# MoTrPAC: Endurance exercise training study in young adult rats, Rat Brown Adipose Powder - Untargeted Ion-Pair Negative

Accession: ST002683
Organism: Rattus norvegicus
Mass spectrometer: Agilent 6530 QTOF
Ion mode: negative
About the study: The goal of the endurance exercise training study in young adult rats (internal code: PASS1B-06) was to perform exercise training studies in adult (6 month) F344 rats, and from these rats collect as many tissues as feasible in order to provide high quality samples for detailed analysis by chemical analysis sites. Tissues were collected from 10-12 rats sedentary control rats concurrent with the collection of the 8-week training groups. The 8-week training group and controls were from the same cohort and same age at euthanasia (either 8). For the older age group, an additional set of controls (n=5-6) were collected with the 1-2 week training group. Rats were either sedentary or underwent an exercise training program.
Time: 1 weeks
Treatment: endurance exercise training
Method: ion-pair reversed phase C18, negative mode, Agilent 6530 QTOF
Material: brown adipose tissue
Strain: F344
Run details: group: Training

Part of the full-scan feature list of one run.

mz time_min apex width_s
662.040 13.56 2.9e3 53
744.046 13.56 2.8e3 31
457.003 13.56 2.8e3 9
668.044 13.56 2.5e3 8
580.026 13.56 2.4e3 28
592.026 13.56 2.3e3 19
733.040 13.57 5.9e3 47
693.036 13.57 5.8e3 46
725.039 13.57 5.5e3 48
659.034 13.57 5.4e3 41
753.045 13.57 4.9e3 52
787.053 13.57 4.9e3 27
687.037 13.57 4.9e3 46
761.045 13.57 4.7e3 45
803.051 13.57 4.0e3 35
710.042 13.57 3.7e3 48
636.031 13.57 3.0e3 15
620.032 13.57 2.9e3 23
748.047 13.57 2.9e3 44
473.004 13.57 2.8e3 16
792.054 13.57 2.7e3 36
810.060 13.57 2.4e3 29
416.276 13.57 2.3e3 10
836.066 13.57 2.3e3 33
846.056 13.57 2.0e3 7
701.035 13.59 6.3e3 48
510.129 13.59 5.9e3 5
637.020 13.59 5.6e3 23
719.038 13.59 5.2e3 51
532.110 13.59 4.7e3 4
781.046 13.59 4.1e3 44
807.048 13.59 4.0e3 20
684.041 13.59 3.7e3 37
708.044 13.59 3.5e3 47
742.046 13.59 3.4e3 50
766.055 13.59 3.0e3 29
768.057 13.59 3.0e3 29
509.005 13.59 3.0e3 12
640.040 13.59 2.8e3 46
606.017 13.59 2.7e3 22
806.056 13.59 2.5e3 49
780.051 13.59 2.4e3 40
810.053 13.59 2.3e3 30
713.033 13.61 5.5e3 57
759.041 13.61 5.4e3 49
585.010 13.61 4.7e3 20
775.044 13.61 4.6e3 37
690.042 13.61 4.2e3 28
717.035 13.61 4.1e3 24
783.055 13.61 4.1e3 60
685.028 13.61 4.0e3 19
523.008 13.61 3.7e3 19
718.044 13.61 3.3e3 40
738.049 13.61 3.1e3 50
680.042 13.61 3.1e3 39
778.048 13.61 3.1e3 50
682.038 13.61 2.9e3 32
746.046 13.61 2.9e3 35
525.007 13.61 2.9e3 18
668.034 13.61 2.9e3 24
774.050 13.61 2.8e3 50
736.050 13.61 2.7e3 51
820.055 13.61 2.4e3 41
872.045 13.61 2.3e3 6
1039.231 13.61 2.1e3 37
828.055 13.61 2.1e3 31
699.028 13.62 4.4e3 19
823.047 13.62 3.3e3 9
664.355 13.62 3.0e3 6
698.043 13.62 2.9e3 35
756.053 13.62 2.7e3 36
764.050 13.62 2.7e3 32
550.019 13.62 2.6e3 44
865.063 13.62 2.4e3 13
456.998 13.62 2.3e3 18
855.059 13.62 2.3e3 16
451.002 13.62 2.2e3 13
618.021 13.62 2.2e3 17
520.010 13.62 2.0e3 34
445.200 13.64 6.2e3 5
577.017 13.64 3.9e3 19
734.044 13.64 3.2e3 24
696.037 13.64 3.1e3 50
772.050 13.64 2.9e3 26
858.066 13.64 2.2e3 28
584.020 13.64 2.2e3 15
849.066 13.64 2.0e3 12
544.339 13.66 4.7e3 5
473.268 13.66 4.1e3 6
769.054 13.66 3.9e3 5
280.159 13.66 3.6e3 123
712.043 13.66 3.3e3 51
430.292 13.66 3.2e3 6
807.055 13.66 2.9e3 13
826.036 13.66 2.8e3 14
911.003 13.66 2.6e3 22
424.997 13.66 2.3e3 10
996.741 13.67 1.0e4 64
1166.696 13.67 7.6e3 38
775.053 13.67 3.5e3 10
